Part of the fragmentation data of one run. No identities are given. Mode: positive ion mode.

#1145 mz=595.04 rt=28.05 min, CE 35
231.99(15)
264.93(11)
265.99(74)
352.05(40)
418.08(100)
472.08(15)
475.03(46)
576.11(14)
576.99(35)
578.01(40)

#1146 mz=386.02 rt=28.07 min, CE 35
175.12(13)
264.94(23)
266.05(44)
341.91(14)
350.08(13)
357.45(12)
367.23(52)
368.01(100)
369.01(25)
385.92(13)

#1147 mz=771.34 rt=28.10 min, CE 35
493.46(16)
500.36(27)
528.33(35)
643.30(51)
656.98(14)
735.79(10)
736.51(15)
752.55(26)
753.63(56)
754.49(100)

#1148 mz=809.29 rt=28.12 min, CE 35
531.25(11)
694.63(12)
750.35(11)
764.30(21)
765.40(17)
773.01(12)
774.21(13)
790.53(24)
791.38(54)
792.46(100)

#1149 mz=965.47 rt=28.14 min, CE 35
821.36(10)
851.26(14)
911.44(9)
920.52(12)
928.80(20)
929.52(22)
937.37(15)
944.85(10)
946.72(33)
947.42(100)

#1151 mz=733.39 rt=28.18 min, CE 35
244.09(58)
245.10(26)
262.04(53)
357.31(21)
359.12(21)
377.10(100)
462.15(20)
490.10(33)
715.53(26)
716.43(60)

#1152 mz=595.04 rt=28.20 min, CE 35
232.04(17)
265.99(70)
352.05(45)
385.98(15)
417.99(100)
472.20(14)
475.01(40)
576.32(22)
577.07(41)
578.13(33)

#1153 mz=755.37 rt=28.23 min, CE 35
379.29(7)
399.10(34)
512.22(12)
609.46(6)
610.47(12)
626.76(9)
627.36(100)
736.51(10)
737.46(18)
738.45(45)

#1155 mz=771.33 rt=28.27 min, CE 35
493.17(25)
500.28(35)
528.14(47)
643.30(47)
656.86(22)
734.66(10)
736.32(21)
752.62(32)
753.48(45)
754.44(100)

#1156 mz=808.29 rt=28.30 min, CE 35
750.45(14)
764.42(25)
765.43(16)
773.19(11)
774.24(16)
779.22(12)
788.78(12)
790.16(10)
791.14(84)
792.30(100)

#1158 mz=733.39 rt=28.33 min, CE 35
244.11(50)
245.09(29)
262.12(48)
359.13(25)
377.16(100)
462.08(17)
490.06(22)
714.92(26)
715.75(22)
716.53(47)

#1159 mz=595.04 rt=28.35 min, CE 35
231.95(13)
264.92(13)
265.93(72)
352.07(41)
386.09(15)
418.04(100)
472.18(13)
475.07(40)
576.77(63)
578.10(36)

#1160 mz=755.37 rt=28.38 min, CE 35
379.28(7)
399.12(32)
512.29(10)
530.15(5)
609.37(5)
610.28(10)
627.34(100)
640.84(4)
737.21(24)
738.39(40)

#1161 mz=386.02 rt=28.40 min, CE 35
199.94(13)
264.91(26)
266.02(47)
342.19(19)
349.68(17)
358.44(9)
367.12(61)
367.97(100)
369.09(22)
385.86(13)

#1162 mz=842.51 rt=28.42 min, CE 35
436.03(25)
535.13(22)
553.37(14)
780.96(12)
798.49(51)
805.93(18)
812.55(21)
823.73(35)
824.49(100)
825.36(22)

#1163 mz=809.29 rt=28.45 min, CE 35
503.07(9)
531.23(11)
694.90(17)
750.42(16)
764.20(21)
765.40(18)
772.76(15)
774.12(16)
791.11(87)
792.26(100)

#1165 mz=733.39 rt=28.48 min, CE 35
244.10(51)
245.11(27)
262.06(50)
357.24(17)
359.06(23)
377.11(100)
462.05(15)
490.17(30)
715.03(40)
716.30(70)

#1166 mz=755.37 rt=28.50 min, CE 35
379.30(6)
399.19(31)
512.21(9)
530.33(3)
609.52(5)
610.37(9)
627.32(100)
718.73(3)
737.26(26)
738.38(35)

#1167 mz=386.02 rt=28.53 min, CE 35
234.04(16)
264.98(18)
266.09(39)
291.94(11)
341.84(12)
349.17(11)
367.15(35)
367.97(100)
369.04(17)
386.13(11)

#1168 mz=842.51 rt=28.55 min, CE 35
436.13(24)
454.34(19)
728.05(19)
798.16(24)
798.83(26)
805.76(21)
812.72(18)
822.34(18)
824.10(100)
824.88(67)

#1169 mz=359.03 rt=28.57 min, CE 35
265.11(7)
273.09(7)
315.04(7)
317.86(6)
322.74(10)
331.04(8)
340.23(28)
341.03(100)
342.07(22)
358.81(10)

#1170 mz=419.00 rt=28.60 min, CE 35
324.89(12)
375.05(15)
383.01(7)
389.03(10)
398.89(8)
400.21(35)
401.00(100)
402.02(13)
403.11(7)
418.91(9)

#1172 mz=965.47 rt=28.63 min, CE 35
773.44(9)
850.84(12)
907.38(10)
911.14(12)
919.00(9)
929.47(36)
937.35(14)
946.69(17)
947.46(100)
948.33(10)

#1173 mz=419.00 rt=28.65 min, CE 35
324.77(13)
374.96(10)
376.07(6)
383.23(6)
399.11(10)
400.21(24)
400.99(100)
401.98(8)
409.52(6)
418.88(11)

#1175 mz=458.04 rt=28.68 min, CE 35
265.96(15)
343.15(7)
363.91(7)
412.05(10)
414.04(10)
422.01(19)
439.18(20)
439.97(100)
441.16(16)
457.73(12)

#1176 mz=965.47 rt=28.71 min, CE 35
483.45(8)
773.67(9)
837.52(8)
850.90(22)
851.78(11)
911.76(11)
929.18(53)
937.53(10)
946.57(39)
947.49(100)

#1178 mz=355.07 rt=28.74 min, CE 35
267.10(100)
284.45(6)
285.05(15)
310.93(8)
327.05(9)
336.39(15)
337.01(60)
337.95(7)
339.08(8)
354.87(8)

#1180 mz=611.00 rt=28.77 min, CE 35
402.15(20)
442.14(18)
459.07(29)
504.19(50)
574.81(19)
580.81(15)
592.19(73)
593.00(100)
594.06(97)
610.77(18)

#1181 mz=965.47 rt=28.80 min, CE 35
828.74(14)
850.87(21)
920.95(12)
921.81(10)
928.93(23)
929.67(30)
937.29(14)
945.02(10)
946.76(31)
947.47(100)

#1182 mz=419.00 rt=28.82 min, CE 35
324.81(16)
375.08(10)
383.01(14)
391.05(9)
399.06(11)
400.30(51)
401.03(100)
402.18(9)
403.01(9)
418.85(10)

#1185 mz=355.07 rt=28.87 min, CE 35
266.96(100)
284.94(15)
311.09(10)
318.96(6)
327.08(5)
334.99(5)
336.31(13)
336.98(59)
338.00(10)
354.68(9)

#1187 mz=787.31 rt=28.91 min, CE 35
544.03(36)
672.73(21)
690.40(11)
724.07(10)
743.25(16)
750.75(17)
752.17(32)
768.45(28)
769.19(100)
770.28(49)

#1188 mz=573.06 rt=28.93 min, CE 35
210.05(34)
458.97(7)
478.88(8)
528.31(7)
529.01(11)
536.76(14)
552.91(15)
554.12(20)
554.92(100)
556.05(27)

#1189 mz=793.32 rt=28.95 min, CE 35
471.27(6)
515.26(19)
679.11(10)
746.86(7)
757.02(10)
758.30(6)
759.43(5)
774.00(5)
775.06(31)
776.28(100)

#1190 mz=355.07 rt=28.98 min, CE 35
261.04(5)
267.05(100)
284.89(12)
311.04(5)
326.85(8)
336.34(11)
336.99(61)
337.93(6)
339.10(5)
354.79(6)

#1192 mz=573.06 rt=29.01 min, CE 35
210.06(54)
458.69(18)
478.84(10)
527.03(14)
537.02(21)
545.20(10)
552.97(13)
554.26(33)
555.02(100)
556.04(33)

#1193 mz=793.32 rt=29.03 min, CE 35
515.09(25)
656.94(6)
679.13(11)
734.50(6)
746.79(5)
756.75(6)
758.50(5)
772.77(5)
775.15(34)
776.34(100)

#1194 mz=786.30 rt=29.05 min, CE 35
491.22(13)
544.26(41)
672.92(41)
700.36(15)
742.54(27)
751.10(28)
752.21(25)
768.63(45)
769.38(100)
770.41(35)

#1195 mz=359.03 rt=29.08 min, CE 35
274.10(5)
314.97(10)
317.89(7)
323.09(5)
330.17(5)
339.01(5)
340.33(28)
341.07(100)
342.10(17)
359.01(6)

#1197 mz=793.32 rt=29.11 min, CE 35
471.19(5)
515.38(15)
678.47(6)
679.22(7)
756.89(11)
758.14(5)
772.86(5)
773.89(5)
774.96(48)
776.29(100)

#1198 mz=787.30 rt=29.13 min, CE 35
543.94(22)
673.10(15)
742.31(8)
743.28(10)
750.70(14)
751.33(10)
752.36(15)
767.86(10)
769.11(100)
770.24(25)

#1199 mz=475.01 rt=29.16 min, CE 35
232.08(26)
266.07(82)
381.06(19)
431.04(17)
439.17(14)
455.47(15)
456.32(25)
456.95(100)
457.91(22)
474.62(23)

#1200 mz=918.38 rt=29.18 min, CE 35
506.18(52)
573.27(28)
803.67(23)
881.40(23)
882.21(43)
895.73(25)
896.59(30)
898.83(25)
899.85(100)
900.53(37)

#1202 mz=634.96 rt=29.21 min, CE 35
425.01(16)
426.02(19)
428.08(22)
457.85(14)
516.95(13)
598.36(10)
599.01(19)
615.90(26)
616.90(100)
617.95(29)

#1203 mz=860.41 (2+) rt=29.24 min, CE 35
723.78(9)
745.72(27)
765.73(9)
815.80(14)
823.79(36)
824.65(18)
839.79(14)
841.74(100)
842.57(39)
1449.70(10)

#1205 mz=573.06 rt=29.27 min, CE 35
209.96(49)
458.81(17)
478.94(16)
528.45(11)
535.02(10)
536.86(19)
553.04(22)
554.32(45)
555.10(100)
555.97(28)

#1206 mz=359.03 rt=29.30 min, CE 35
253.02(8)
274.14(7)
314.92(9)
323.09(7)
331.11(7)
338.92(9)
340.23(20)
341.00(100)
342.06(17)
358.96(9)

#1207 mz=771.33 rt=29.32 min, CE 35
493.35(15)
500.22(28)
528.15(31)
643.26(52)
656.82(47)
734.92(24)
736.27(17)
752.71(56)
753.40(58)
754.44(100)

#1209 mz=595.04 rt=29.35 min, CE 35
231.95(17)
264.96(11)
265.95(61)
352.06(37)
386.28(12)
417.98(100)
475.05(41)
576.19(16)
576.97(44)
578.02(39)

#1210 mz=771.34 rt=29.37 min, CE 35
493.36(24)
500.20(27)
528.21(37)
643.36(52)
656.88(38)
734.79(25)
736.07(17)
752.68(51)
753.48(46)
754.32(100)

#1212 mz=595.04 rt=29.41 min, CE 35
231.97(15)
264.95(13)
265.93(63)
352.13(47)
386.10(18)
418.03(100)
472.08(15)
475.06(44)
576.92(52)
578.05(36)

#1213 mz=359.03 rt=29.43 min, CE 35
253.04(5)
274.12(4)
312.99(7)
314.97(6)
317.93(6)
323.05(7)
338.98(5)
340.92(100)
342.04(15)
358.87(7)

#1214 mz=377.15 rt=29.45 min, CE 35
184.09(5)
262.08(28)
280.87(8)
333.04(6)
342.09(17)
347.34(6)
358.43(20)
359.08(100)
360.06(36)
376.76(5)

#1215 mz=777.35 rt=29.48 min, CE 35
401.26(20)
640.70(9)
649.53(8)
662.91(31)
740.90(17)
741.70(8)
757.32(64)
758.30(15)
759.00(100)
760.20(64)

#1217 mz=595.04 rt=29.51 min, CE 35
231.91(20)
265.06(18)
265.94(62)
352.04(43)
386.16(14)
418.05(100)
475.03(39)
576.35(25)
576.99(38)
578.17(36)

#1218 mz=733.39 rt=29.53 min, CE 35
244.20(52)
245.18(32)
262.10(66)
377.18(100)
462.21(21)
490.26(32)
618.83(22)
696.87(34)
714.89(97)
716.27(83)

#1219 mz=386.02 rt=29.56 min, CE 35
264.94(15)
266.01(32)
292.06(10)
342.01(12)
344.65(13)
350.00(12)
367.27(66)
367.99(100)
369.04(20)
385.91(19)

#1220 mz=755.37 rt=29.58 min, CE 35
399.15(36)
512.38(10)
609.19(8)
610.25(10)
627.33(100)
640.88(11)
718.93(15)
736.76(43)
737.60(34)
738.52(34)

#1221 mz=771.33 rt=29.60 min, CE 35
493.35(19)
500.23(25)
528.15(39)
643.33(56)
656.94(64)
734.82(54)
750.84(24)
752.66(89)
753.47(73)
754.43(100)

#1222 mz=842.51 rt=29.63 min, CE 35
727.76(38)
745.80(28)
795.87(32)
798.04(19)
803.63(20)
805.82(33)
822.51(29)
823.73(100)
824.39(50)
825.16(50)

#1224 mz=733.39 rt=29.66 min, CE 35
244.11(68)
245.15(22)
262.17(55)
377.08(100)
490.16(26)
618.87(44)
696.95(20)
714.93(71)
715.75(48)
716.42(75)

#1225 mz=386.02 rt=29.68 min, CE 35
264.91(14)
265.90(26)
291.94(14)
342.07(14)
344.97(14)
366.11(9)
367.12(39)
367.87(100)
368.90(20)
385.97(9)

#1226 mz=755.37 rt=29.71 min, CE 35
399.19(25)
512.12(14)
610.34(9)
627.34(100)
640.85(12)
719.15(8)
720.28(8)
736.75(48)
737.59(28)
738.39(40)

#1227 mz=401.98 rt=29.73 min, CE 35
250.03(50)
357.89(18)
359.05(10)
365.91(12)
383.15(73)
384.00(100)
385.01(81)
386.07(48)
387.02(34)
401.87(13)

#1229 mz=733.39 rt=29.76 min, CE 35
244.18(48)
245.01(21)
262.07(57)
359.10(20)
377.16(100)
490.25(19)
618.88(31)
714.08(19)
715.00(86)
716.23(85)

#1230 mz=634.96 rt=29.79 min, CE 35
423.89(14)
425.95(20)
428.03(26)
457.93(19)
483.12(13)
516.94(15)
598.97(22)
615.86(20)
616.85(100)
618.04(29)

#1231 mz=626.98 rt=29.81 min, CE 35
266.02(27)
490.70(16)
513.11(28)
581.19(20)
590.61(26)
593.16(18)
607.09(16)
608.38(73)
609.14(85)
610.16(100)

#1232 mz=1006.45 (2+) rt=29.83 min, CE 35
521.32(12)
799.37(9)
876.65(12)
927.45(7)
976.29(23)
984.94(100)
985.60(94)
989.27(14)
1514.72(17)
1515.78(10)

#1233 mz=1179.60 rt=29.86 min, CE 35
758.45(17)
887.66(29)
1087.77(12)
1135.75(15)
1142.57(10)
1149.77(12)
1159.21(14)
1160.80(33)
1161.58(100)
1162.87(14)

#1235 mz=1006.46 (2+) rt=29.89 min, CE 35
521.29(11)
758.13(8)
799.41(7)
863.70(6)
876.69(8)
976.40(20)
984.96(94)
985.61(100)
1514.76(18)
1515.71(10)

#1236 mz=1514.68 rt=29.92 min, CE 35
521.26(100)
927.49(52)
994.52(25)
1056.56(22)
1185.69(36)
1340.48(25)
1479.53(44)
1484.93(36)
1496.65(61)
1497.69(50)

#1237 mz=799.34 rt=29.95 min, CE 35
521.32(100)
684.77(12)
752.97(13)
762.94(20)
768.75(8)
778.81(14)
779.47(21)
780.84(69)
781.71(35)
782.46(16)

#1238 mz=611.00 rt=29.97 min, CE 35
402.04(20)
459.04(17)
496.87(13)
504.19(27)
574.27(12)
575.10(16)
576.99(11)
591.96(25)
592.90(100)
593.99(82)

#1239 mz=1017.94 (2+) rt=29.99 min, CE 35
477.30(8)
521.38(11)
986.57(8)
987.31(12)
988.28(12)
996.21(100)
997.15(40)
999.47(17)
1000.27(37)
1008.83(7)

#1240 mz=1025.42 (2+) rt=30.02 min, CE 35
971.22(14)
978.70(13)
994.75(40)
995.47(42)
999.19(23)
1004.16(100)
1004.82(50)
1007.22(48)
1007.98(37)
1008.61(64)

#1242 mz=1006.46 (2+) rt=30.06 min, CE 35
521.39(8)
758.09(7)
799.40(6)
975.89(7)
976.65(9)
985.31(100)
986.12(8)
989.26(8)
1514.68(10)
1515.72(7)

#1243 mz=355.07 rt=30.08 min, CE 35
267.02(100)
284.39(4)
285.04(11)
311.08(6)
312.13(4)
313.86(5)
336.83(74)
337.85(13)
339.01(4)
354.85(5)

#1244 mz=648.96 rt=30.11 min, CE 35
438.99(26)
497.12(27)
512.87(16)
529.95(26)
611.03(14)
612.15(19)
613.09(19)
630.10(37)
630.87(100)
631.97(56)

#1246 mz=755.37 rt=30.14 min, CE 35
399.19(29)
627.31(100)
641.00(23)
656.87(9)
708.85(10)
719.04(16)
735.01(12)
736.84(83)
737.77(26)
738.40(36)

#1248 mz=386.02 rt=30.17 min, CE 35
233.93(11)
264.89(15)
265.94(26)
342.09(16)
345.13(9)
357.05(10)
367.13(58)
367.98(100)
369.06(23)
386.03(17)

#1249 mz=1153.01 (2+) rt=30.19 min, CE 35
860.40(100)
1048.74(28)
1075.11(31)
1079.08(53)
1079.84(53)
1134.27(60)
1135.39(35)
1253.62(37)
1288.62(34)
1444.48(27)

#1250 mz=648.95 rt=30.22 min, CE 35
420.92(18)
438.90(16)
496.93(19)
498.91(13)
529.94(15)
612.11(18)
612.99(17)
629.97(43)
630.87(100)
631.97(51)

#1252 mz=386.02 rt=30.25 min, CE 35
233.98(8)
264.99(11)
265.98(20)
291.95(11)
342.01(7)
349.96(9)
366.30(12)
367.10(30)
367.90(100)
369.14(20)

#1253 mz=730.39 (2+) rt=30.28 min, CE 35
615.92(20)
645.37(23)
673.98(21)
693.83(40)
700.21(24)
712.07(100)
713.24(24)
876.56(24)
975.54(21)
1046.51(25)

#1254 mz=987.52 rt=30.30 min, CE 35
372.44(16)
727.64(26)
744.59(46)
951.07(22)
952.46(21)
957.06(16)
959.65(12)
969.03(100)
969.77(62)
970.64(35)

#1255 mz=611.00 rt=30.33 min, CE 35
382.98(10)
442.00(14)
459.04(18)
496.30(11)
504.12(19)
574.70(25)
576.96(14)
592.30(49)
593.07(57)
594.01(100)

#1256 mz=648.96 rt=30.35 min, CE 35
421.10(17)
438.91(14)
496.89(16)
512.93(16)
529.99(18)
611.07(13)
612.95(32)
630.10(46)
630.97(100)
632.05(44)

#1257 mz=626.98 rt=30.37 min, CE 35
265.98(14)
490.91(15)
513.04(14)
581.07(14)
591.00(21)
593.03(19)
607.41(19)
608.12(28)
608.97(100)
610.01(83)

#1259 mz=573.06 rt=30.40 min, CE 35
209.95(90)
458.84(24)
478.93(12)
513.83(11)
529.17(11)
537.01(23)
552.91(17)
554.11(30)
554.90(100)
555.99(56)

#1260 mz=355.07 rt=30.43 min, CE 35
260.97(4)
266.96(100)
284.99(14)
311.10(8)
313.75(5)
334.97(4)
336.27(12)
336.94(61)
337.91(15)
354.81(5)

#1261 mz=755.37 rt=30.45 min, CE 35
399.10(32)
627.36(100)
640.67(24)
716.91(17)
718.91(35)
720.01(18)
734.89(23)
736.87(96)
737.71(66)
738.53(41)

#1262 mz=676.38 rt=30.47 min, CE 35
551.13(39)
561.92(14)
587.18(26)
631.86(20)
638.04(15)
639.82(32)
655.96(17)
657.03(14)
657.99(100)
659.21(18)

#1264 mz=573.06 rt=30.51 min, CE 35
210.05(86)
458.40(16)
459.12(15)
478.80(16)
536.90(26)
553.13(20)
554.30(31)
555.01(100)
555.94(52)
562.97(12)

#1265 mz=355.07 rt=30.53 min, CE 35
267.05(100)
269.04(4)
284.79(12)
311.09(6)
324.93(4)
336.34(15)
336.98(60)
338.00(12)
339.24(4)
354.94(6)

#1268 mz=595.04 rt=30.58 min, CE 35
231.92(18)
264.93(8)
265.93(66)
352.07(47)
386.16(11)
418.05(100)
472.16(14)
475.11(38)
576.89(36)
578.06(35)

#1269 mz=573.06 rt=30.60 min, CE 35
210.00(56)
459.10(8)
479.12(10)
526.92(9)
528.70(13)
536.80(17)
552.99(14)
554.17(20)
554.96(100)
555.96(35)

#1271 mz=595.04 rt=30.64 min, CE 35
231.97(16)
265.07(16)
265.97(65)
351.99(45)
386.08(12)
417.99(100)
472.05(15)
475.15(41)
576.93(44)
578.04(34)

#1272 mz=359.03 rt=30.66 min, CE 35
268.15(3)
274.10(4)
313.46(4)
314.47(6)
315.17(5)
317.95(4)
339.04(4)
340.92(100)
342.03(8)
358.71(7)

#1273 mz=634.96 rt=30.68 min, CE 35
426.07(18)
428.11(16)
457.95(24)
483.05(12)
485.10(16)
517.13(18)
599.03(22)
615.22(13)
616.88(100)
618.06(37)

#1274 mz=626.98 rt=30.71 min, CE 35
265.97(20)
490.68(20)
512.27(13)
532.73(16)
580.39(13)
590.98(20)
593.02(13)
608.08(40)
608.95(100)
609.92(90)

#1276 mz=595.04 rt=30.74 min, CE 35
231.91(16)
265.99(70)
351.97(41)
386.03(15)
418.00(100)
472.29(11)
475.02(46)
576.34(19)
577.07(34)
578.08(36)

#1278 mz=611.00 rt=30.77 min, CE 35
402.09(18)
441.83(20)
458.98(30)
504.14(16)
567.02(17)
574.93(21)
576.95(14)
592.22(39)
593.03(60)
594.07(100)

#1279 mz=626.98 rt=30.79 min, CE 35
266.01(16)
416.04(14)
490.93(11)
513.07(11)
582.19(14)
590.19(12)
591.00(14)
593.01(16)
608.68(100)
610.07(55)

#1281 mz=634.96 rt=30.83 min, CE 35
426.05(26)
428.05(41)
457.96(22)
485.07(20)
516.87(18)
525.92(19)
598.96(24)
616.09(63)
617.00(100)
617.94(48)

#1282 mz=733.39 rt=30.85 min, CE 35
262.19(21)
377.04(28)
597.05(19)
635.03(26)
696.23(18)
697.04(36)
712.69(25)
714.66(100)
715.52(49)
716.39(35)

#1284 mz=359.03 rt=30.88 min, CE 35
274.18(4)
313.27(3)
315.12(6)
317.20(4)
317.90(5)
322.90(7)
339.17(3)
340.89(100)
342.06(5)
358.81(7)

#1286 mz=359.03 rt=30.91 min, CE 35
269.11(4)
270.01(4)
315.15(7)
317.88(8)
323.13(5)
330.16(6)
338.86(6)
340.87(100)
342.02(7)
358.75(9)

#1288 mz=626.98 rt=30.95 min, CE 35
266.04(16)
448.81(15)
490.88(23)
590.14(16)
590.91(16)
593.00(27)
607.03(18)
608.19(73)
608.97(100)
609.92(91)

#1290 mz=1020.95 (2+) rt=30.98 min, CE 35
758.09(19)
941.47(19)
976.33(18)
984.91(99)
985.55(100)
986.23(16)
993.40(14)
998.27(47)
1002.09(18)
1002.79(17)

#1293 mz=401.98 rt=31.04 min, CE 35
250.02(41)
356.66(10)
358.15(12)
360.91(9)
382.95(56)
383.97(100)
385.02(61)
386.10(39)
387.10(23)
401.94(13)

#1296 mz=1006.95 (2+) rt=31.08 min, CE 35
758.04(6)
967.89(6)
970.29(5)
976.47(10)
985.27(100)
986.30(11)
988.45(17)
989.34(15)
1514.76(9)
1515.73(6)

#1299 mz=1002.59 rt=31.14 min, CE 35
782.34(21)
796.17(19)
800.38(39)
814.34(19)
877.46(26)
895.50(51)
913.56(100)
966.60(17)
983.74(27)
984.70(31)

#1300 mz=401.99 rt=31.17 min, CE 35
250.10(45)
356.08(12)
357.16(12)
358.07(11)
360.94(15)
383.12(73)
383.96(100)
385.02(85)
386.18(36)
387.14(29)

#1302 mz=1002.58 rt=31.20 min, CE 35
764.36(21)
782.32(31)
796.42(17)
800.54(34)
814.44(17)
877.36(30)
895.50(61)
913.49(100)
983.64(10)
984.54(22)

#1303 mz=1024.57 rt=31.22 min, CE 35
723.54(11)
822.47(14)
907.66(51)
909.70(12)
935.62(29)
952.95(16)
953.66(84)
980.60(76)
1005.62(14)
1006.66(100)

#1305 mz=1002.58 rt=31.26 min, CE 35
764.46(20)
782.33(34)
796.47(18)
800.48(45)
814.29(25)
877.41(29)
895.39(69)
912.94(18)
913.60(100)
984.65(22)

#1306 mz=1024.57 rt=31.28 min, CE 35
794.60(11)
822.42(10)
907.64(44)
909.88(10)
935.67(26)
953.57(100)
980.54(73)
988.28(11)
1005.70(34)
1006.67(70)

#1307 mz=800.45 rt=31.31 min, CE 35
685.83(31)
706.02(8)
753.99(13)
762.56(7)
763.78(24)
764.70(7)
780.32(22)
781.15(10)
782.14(100)
783.35(14)

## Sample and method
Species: Homo sapiens
Acquired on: Thermo LTQ XL
Material: sweat
Method: gel loaded with 175ug_Peptide
Treatment: exercise on treadmill
Fraction: gel slice 5
Sample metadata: chromatography: Reversed phase; Easy-Spray PepMap 50µm x 150µm, 100Å, 2µm
Data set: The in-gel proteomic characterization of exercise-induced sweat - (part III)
